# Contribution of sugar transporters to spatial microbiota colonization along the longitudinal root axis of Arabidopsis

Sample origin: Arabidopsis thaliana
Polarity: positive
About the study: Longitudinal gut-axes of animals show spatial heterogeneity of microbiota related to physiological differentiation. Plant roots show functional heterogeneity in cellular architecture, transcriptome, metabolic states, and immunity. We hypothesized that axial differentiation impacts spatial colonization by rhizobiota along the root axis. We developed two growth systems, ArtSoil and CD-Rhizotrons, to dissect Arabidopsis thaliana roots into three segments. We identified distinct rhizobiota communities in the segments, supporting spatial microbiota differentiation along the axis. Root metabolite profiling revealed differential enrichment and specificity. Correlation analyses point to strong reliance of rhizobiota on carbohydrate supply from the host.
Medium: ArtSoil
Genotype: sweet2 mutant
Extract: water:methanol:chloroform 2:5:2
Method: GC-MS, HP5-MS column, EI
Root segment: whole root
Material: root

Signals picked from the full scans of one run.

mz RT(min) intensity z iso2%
191.1 5.13 9.1e3 - -
101.0 5.14 6.8e3 - -
102.0 5.14 6.4e3 - -
114.0 5.14 4.4e3 - -
157.0 5.14 2.0e4 1 20
141.0 5.14 2.0e4 1 -
99.0 5.14 1.8e4 - -
71.0 5.14 1.4e4 - -
139.0 5.14 8.9e3 - -
85.0 5.14 5.9e3 - -
84.0 5.14 5.3e3 - -
113.0 5.14 5.1e3 - -
129.0 5.14 3.7e3 - -
175.0 5.14 3.6e3 - -
140.0 5.14 3.1e3 - -
124.9 5.14 2.5e3 - -
208.0 5.15 2.4e4 1 10
81.0 5.15 1.6e4 1 14
115.0 5.15 1.2e4 - -
117.0 5.15 1.1e4 - -
136.0 5.15 9.6e3 - -
96.7 5.15 7.2e3 - -
86.9 5.15 6.0e3 - -
61.0 5.15 5.8e3 - -
105.0 5.15 5.7e3 - -
116.0 5.15 4.4e3 - -
237.0 5.15 3.6e3 - -
88.0 5.15 1.9e4 - -
121.0 5.15 1.2e4 - -
91.0 5.15 1.1e4 - -
119.0 5.15 6.4e3 - -
109.0 5.15 5.5e3 - -
123.0 5.15 4.8e3 - -
120.0 5.15 3.2e3 - -
164.0 5.15 2.7e3 - -
89.0 5.18 8.4e3 - -
159.0 5.18 5.2e3 - -
221.1 5.20 5.9e3 1 15
235.1 5.21 3.7e3 - -
154.1 5.22 3.4e3 - -
140.0 5.22 2.6e3 - -
155.1 5.23 5.0e3 - -
173.0 5.25 3.5e3 1 -
117.0 5.26 1.3e4 - -
191.0 5.26 1.3e4 1 -
133.0 5.26 1.1e4 - -
105.0 5.27 4.4e3 - -
204.1 5.31 6.8e3 - -
189.0 5.31 3.5e3 1 -
159.1 5.32 1.2e4 - -
120.1 5.33 2.2e4 1 6
118.0 5.33 1.5e4 - -
91.0 5.33 1.3e4 - -
90.0 5.33 9.6e3 - -
100.0 5.33 8.0e3 - -
97.0 5.33 4.6e3 - -
112.0 5.33 4.1e3 - -
116.0 5.33 3.9e3 - -
220.1 5.33 3.5e3 - -
92.0 5.33 3.3e3 - -
62.0 5.33 3.0e3 - -
198.0 5.33 3.7e3 - -
80.0 5.36 2.5e4 - -
81.0 5.36 1.7e4 - -
157.0 5.36 1.4e4 1 -
119.0 5.36 1.4e4 - -
177.1 5.36 1.2e4 1 -
104.0 5.36 1.2e4 - -
123.1 5.36 1.0e4 - -
216.0 5.36 9.8e3 1 6
125.0 5.36 8.7e3 - -
156.0 5.36 7.8e3 - -
137.0 5.36 7.1e3 1 -
96.0 5.36 6.2e3 - -
61.0 5.36 5.8e3 - -
87.0 5.36 5.3e3 - -
231.0 5.36 4.6e3 1 7
124.0 5.36 3.8e3 - -
102.0 5.36 3.0e3 - -
110.9 5.36 2.7e3 - -
105.0 5.37 4.9e3 - -
181.0 5.37 2.7e3 - -
117.0 5.38 6.2e3 - -
66.9 5.38 2.6e3 - -
66.0 5.38 1.9e4 - -
101.0 5.38 4.0e3 - -
115.0 5.38 3.4e3 - -
207.0 5.40 1.5e4 1 11
133.0 5.40 1.4e4 - -
249.0 5.40 7.2e3 1 -
251.0 5.40 3.3e3 1 20
265.1 5.40 1.4e4 1 25
175.0 5.40 1.2e4 1 -
262.1 5.40 1.0e4 - -
189.0 5.40 7.7e3 - -
159.1 5.40 7.3e3 - -
177.0 5.40 3.7e3 - -
174.0 5.40 3.3e3 - -
205.0 5.40 1.6e4 1 -
160.0 5.41 1.4e4 1 6
140.0 5.41 2.8e3 - -
99.0 5.46 3.9e3 - -
132.1 5.47 1.4e4 - -
89.0 5.47 4.7e3 - -
146.1 5.47 4.5e3 - -
81.0 5.52 5.1e3 - -
155.0 5.52 5.3e3 - -
235.1 5.52 5.1e3 - -
89.0 5.53 4.8e3 - -
160.9 5.53 2.6e3 - -
117.0 5.53 9.3e3 - -
207.0 5.57 9.2e3 1 -
128.1 5.57 6.9e3 - -
84.0 5.61 2.8e3 - -
144.0 5.62 6.1e3 1 -
116.0 5.62 3.6e3 - -
265.0 5.63 6.0e3 1 25
249.0 5.63 4.5e3 1 -
191.0 5.63 4.6e3 1 -
104.0 5.67 1.4e4 - -
89.0 5.67 9.8e3 - -
119.1 5.67 7.5e3 - -
207.0 5.74 8.0e3 1 15
167.0 5.74 2.6e3 - -
129.1 5.77 4.6e3 - -
113.0 5.77 2.9e3 - -
99.1 5.79 5.3e3 - -
98.1 5.79 3.8e3 - -
71.1 5.79 3.4e3 - -
87.1 5.80 3.4e3 - -
190.1 5.81 3.5e3 - -
251.0 5.83 3.3e3 1 -
98.0 5.84 3.3e3 - -
150.0 5.85 3.2e3 - -
175.1 5.86 1.5e4 1 7
160.1 5.86 4.5e3 1 -
86.0 5.86 5.9e3 - -
115.0 5.87 2.8e3 - -
241.1 5.93 3.0e3 1 -
197.0 5.93 2.9e3 1 -
120.0 5.93 2.5e3 - -
122.0 5.94 1.3e4 1 -
136.0 5.94 8.3e3 - -
97.0 5.94 4.9e3 - -
137.0 5.94 3.1e3 - -
181.0 5.95 5.5e3 1 -
96.0 5.96 2.6e3 - -
211.0 5.96 3.1e3 1 -
279.1 5.96 1.9e4 1 23
193.0 5.96 1.1e4 1 12
247.0 5.96 1.1e4 1 25
133.0 5.96 9.8e3 - -
189.0 5.96 8.7e3 - -
263.0 5.96 7.2e3 - -
177.0 5.96 5.6e3 - -
265.0 5.96 5.3e3 - -
119.0 5.96 3.5e3 - -
205.0 5.96 3.4e3 - -
264.0 5.96 3.0e3 - -
162.9 5.96 2.8e3 1 -
203.0 5.96 2.8e3 - -
117.0 5.97 3.7e3 - -
154.0 5.98 1.3e4 1 7
171.1 5.99 4.1e3 1 -
97.1 5.99 3.3e3 - -
87.0 5.99 2.7e3 - -
115.0 5.99 3.5e3 - -
113.1 5.99 3.2e3 - -
174.0 6.08 1.1e4 1 7
115.0 6.09 3.2e3 - -
228.0 6.09 5.4e3 - -
128.1 6.10 4.9e3 - -
97.0 6.10 4.2e3 - -
151.0 6.13 9.8e3 1 -
71.1 6.13 3.1e3 - -
166.0 6.13 3.6e3 1 -
174.1 6.16 8.5e3 - -
189.0 6.16 8.7e3 - -
176.9 6.16 4.7e3 1 28
265.0 6.16 4.2e3 1 23
118.9 6.16 3.2e3 - -
140.1 6.16 3.0e3 - -
191.0 6.16 2.4e4 1 -
279.1 6.16 1.6e4 1 23
193.0 6.16 9.0e3 1 12
133.0 6.16 8.0e3 - -
247.0 6.16 6.7e3 - -
263.0 6.16 5.3e3 1 -
205.0 6.16 2.9e3 - -
162.9 6.16 2.5e3 - -
110.0 6.18 2.1e4 1 -
187.0 6.18 3.5e3 - -
146.0 6.20 2.8e3 - -
100.0 6.21 4.3e3 - -
87.0 6.21 3.4e3 - -
115.0 6.21 3.4e3 - -
219.1 6.22 2.1e4 1 10
66.0 6.22 1.9e4 - -
133.0 6.22 1.9e4 - -
88.1 6.22 1.3e4 - -
101.0 6.22 5.6e3 - -
102.0 6.22 5.0e3 - -
129.0 6.22 3.9e3 - -
61.0 6.22 3.1e3 - -
88.9 6.22 2.6e3 - -
203.0 6.22 2.6e3 - -
105.0 6.22 2.5e3 - -
174.1 6.27 7.9e3 - -
285.0 6.27 2.9e3 1 11
221.1 6.28 3.9e3 - -
146.1 6.29 2.7e3 - -
132.0 6.31 5.2e3 - -
173.1 6.31 2.4e4 1 6
117.0 6.31 1.1e4 - -
129.0 6.31 3.5e3 - -
205.0 6.37 1.3e4 1 -
66.1 6.37 1.1e4 - -
133.0 6.37 8.6e3 - -
161.0 6.37 6.5e3 1 16
177.1 6.37 1.4e4 1 12
81.0 6.37 3.2e3 - -
237.0 6.38 4.3e3 - -
191.0 6.38 2.6e3 - -
207.0 6.38 1.5e4 1 20
281.1 6.38 5.2e3 1 17
193.0 6.38 3.9e3 1 18
173.1 6.44 3.0e3 1 -
129.0 6.45 3.1e3 - -
201.1 6.46 9.4e3 1 7
145.0 6.46 5.1e3 - -
160.0 6.46 5.0e3 1 8
98.1 6.46 3.8e3 - -
83.0 6.46 3.8e3 - -
144.0 6.46 3.1e3 - -
117.0 6.46 5.6e3 - -
146.0 6.50 5.7e3 - -
154.0 6.50 1.4e4 1 27
174.0 6.50 2.9e3 - -
170.0 6.52 4.1e3 1 7
217.1 6.52 1.1e4 1 12
117.0 6.57 4.4e3 - -
173.0 6.57 3.5e3 - -
154.0 6.57 1.7e4 - -
155.0 6.57 3.7e3 - -
83.1 6.62 1.6e4 1 -
117.0 6.62 1.0e4 - -
145.0 6.62 9.6e3 - -
159.1 6.62 9.2e3 - -
129.0 6.62 6.7e3 - -
115.1 6.62 5.7e3 - -
160.0 6.62 4.4e3 - -
109.1 6.62 4.1e3 - -
111.1 6.62 3.7e3 - -
173.0 6.62 2.8e3 - -
67.0 6.62 2.6e3 - -
113.1 6.62 8.6e3 1 -
143.0 6.62 5.2e3 - -
146.1 6.62 2.8e3 - -
71.1 6.63 2.8e3 - -
105.0 6.65 2.5e4 1 -
136.0 6.65 1.2e4 1 -
152.0 6.67 3.3e3 - -
274.0 6.67 2.9e3 1 -
244.0 6.67 1.6e4 1 9
151.0 6.67 9.0e3 - -
133.0 6.67 4.4e3 - -
187.1 6.68 1.0e4 1 7
103.0 6.68 1.1e4 - -
191.1 6.69 2.9e3 - -
190.1 6.69 8.7e3 - -
100.0 6.69 5.6e3 - -
218.1 6.69 5.1e3 1 12
94.0 6.69 3.2e3 - -
86.0 6.69 2.7e3 - -
128.0 6.69 2.5e3 - -
204.0 6.70 3.9e3 1 12
117.0 6.80 7.1e3 - -
143.0 6.80 6.5e3 - -
160.0 6.80 4.4e3 1 -
142.0 6.81 8.8e3 - -
206.0 6.86 3.3e3 - -
332.1 6.86 2.1e4 1 14
221.1 6.86 1.5e4 1 16
278.1 6.86 1.5e4 1 15
105.0 6.86 1.4e4 - -
110.0 6.86 1.2e4 - -
88.0 6.86 9.6e3 - -
151.0 6.86 5.4e3 1 -
209.0 6.86 3.8e3 1 -
191.0 6.86 3.5e3 - -
103.1 6.86 1.4e4 - -
205.0 6.86 1.2e4 - -
204.1 6.86 1.0e4 - -
133.1 6.86 6.6e3 - -
104.0 6.86 4.3e3 - -
105.9 6.86 3.2e3 - -
193.0 6.86 3.1e3 1 -
189.0 6.86 2.7e3 - -
176.0 6.87 6.5e3 - -
86.0 6.87 3.4e3 - -
71.0 6.87 3.3e3 - -
101.0 6.87 3.5e3 - -
87.1 6.88 1.8e4 - -
139.1 6.88 1.5e4 - -
82.1 6.88 1.3e4 - -
126.1 6.88 1.3e4 - -
96.1 6.88 1.1e4 - -
124.1 6.88 9.7e3 1 -
122.1 6.88 9.5e3 - -
81.0 6.88 8.3e3 - -
67.0 6.88 8.2e3 - -
95.1 6.88 8.2e3 - -
138.1 6.88 7.9e3 - -
123.1 6.88 6.6e3 - -
141.1 6.88 6.2e3 - -
94.1 6.88 6.1e3 - -
80.1 6.88 5.6e3 - -
68.1 6.88 4.9e3 - -
111.1 6.88 4.4e3 - -
93.0 6.88 4.0e3 - -
108.0 6.88 3.8e3 - -
140.1 6.88 3.0e3 - -
121.0 6.88 3.0e3 - -
114.0 6.88 2.6e3 - -
109.0 6.88 2.5e3 - -
112.1 6.88 4.1e3 - -
265.0 6.91 5.3e3 1 30
249.0 6.91 4.5e3 1 28
325.1 6.92 1.5e4 1 19
207.0 6.92 9.2e3 1 16
191.0 6.92 3.1e3 1 -
192.9 6.92 2.9e3 1 16
228.0 6.93 4.4e3 - -
129.0 6.93 2.7e3 - -
108.0 6.94 3.5e3 - -
87.1 6.94 1.6e4 - -
139.1 6.94 1.5e4 1 -
126.0 6.94 1.2e4 - -
96.1 6.94 1.2e4 - -
82.1 6.94 1.2e4 - -
124.1 6.94 1.0e4 1 -
81.1 6.94 8.9e3 - -
67.0 6.94 8.4e3 - -
138.1 6.94 8.1e3 - -
95.1 6.94 7.4e3 - -
122.1 6.94 7.1e3 - -
141.1 6.94 6.7e3 - -
80.1 6.94 6.3e3 - -
94.1 6.94 6.2e3 - -
123.1 6.94 6.0e3 - -
111.1 6.94 4.6e3 - -
112.0 6.94 4.2e3 - -
93.0 6.94 4.1e3 - -
121.0 6.94 3.3e3 - -
105.0 6.94 3.2e3 - -
101.0 6.94 3.1e3 - -
115.0 6.97 2.6e3 - -
113.0 6.98 7.2e3 - -
182.0 6.98 2.7e3 - -
251.1 6.98 1.1e4 1 7
100.0 6.98 2.7e3 - -
71.0 6.99 2.5e3 - -
171.0 6.99 8.0e3 1 -
68.0 6.99 7.7e3 - -
143.0 6.99 5.0e3 - -
109.0 6.99 4.8e3 - -
70.0 6.99 3.7e3 - -
114.0 6.99 3.6e3 - -
99.0 6.99 2.9e3 - -
142.1 6.99 2.1e4 - -
211.1 6.99 1.9e4 - -
210.0 6.99 9.1e3 - -
156.1 6.99 6.0e3 1 28
212.1 6.99 5.6e3 - -
220.0 6.99 4.6e3 - -
195.0 6.99 2.6e3 - -
190.0 7.00 1.1e4 - -
66.0 7.00 9.1e3 - -
219.0 7.00 7.2e3 - -
133.0 7.00 7.2e3 - -
117.0 7.00 4.1e3 - -
102.0 7.00 3.8e3 - -
175.0 7.00 3.8e3 - -
191.0 7.00 3.4e3 - -
204.1 7.01 3.1e3 - -
173.0 7.01 2.7e3 - -
125.0 7.03 8.2e3 - -
169.0 7.04 5.4e3 - -
95.0 7.04 3.2e3 - -
225.0 7.04 1.4e4 - -
110.0 7.04 1.4e4 - -
221.1 7.04 8.4e3 - -
205.0 7.04 7.9e3 - -
162.0 7.04 4.6e3 1 9
332.0 7.04 3.8e3 1 16
167.1 7.07 2.2e4 1 -
150.0 7.07 6.4e3 - -
116.0 7.13 2.2e4 - -
61.0 7.13 1.9e4 1 -
71.1 7.13 1.6e4 - -
